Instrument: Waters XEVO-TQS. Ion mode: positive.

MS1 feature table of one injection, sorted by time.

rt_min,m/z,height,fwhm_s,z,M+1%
0.15,149.848,1.9e6,6,-,-
0.15,218.782,1.9e6,9,-,-
0.18,123.734,2.3e6,33,-,-
0.18,58.449,1.9e6,7,-,-
0.20,164.633,3.2e6,27,-,-
0.20,178.650,2.1e6,14,-,-
0.25,112.981,2.0e6,6,-,-
0.25,195.548,2.0e6,9,-,-
0.25,82.131,1.9e6,9,-,-
0.27,108.949,5.8e6,4,-,-
0.27,81.106,3.0e6,6,-,-
0.27,178.714,2.1e6,32,-,-
0.33,142.039,1.9e6,7,-,-
0.42,218.910,2.1e6,25,-,-
0.42,176.538,1.9e6,9,-,-
0.43,83.603,2.7e6,7,-,-
0.43,142.039,2.1e6,5,-,-
0.45,95.252,3.1e6,18,-,-
0.45,154.648,2.4e6,30,-,-
0.45,155.160,2.2e6,36,-,-
0.45,160.921,2.0e6,33,-,-
0.45,154.776,2.0e6,89,-,-
0.48,60.369,2.4e6,11,-,-
0.50,148.760,2.4e6,10,-,-
0.50,218.654,2.0e6,8,-,-
0.52,68.561,2.1e6,23,-,-
0.52,137.367,2.0e6,26,-,-
0.52,160.729,2.0e6,17,-,-
0.53,280.226,2.1e6,23,-,-
0.53,111.893,2.1e6,11,-,-
0.55,83.091,2.3e6,10,-,-
0.55,124.310,1.9e6,16,-,-
0.55,279.778,1.9e6,7,-,-
0.58,109.141,2.2e6,20,-,-
0.62,179.162,2.2e6,8,-,-
0.62,178.586,2.1e6,27,-,-
0.64,152.792,4.0e6,10,-,-
0.65,110.229,2.8e6,24,-,-
0.67,124.566,2.0e6,25,-,-
0.69,124.246,2.1e6,20,-,-
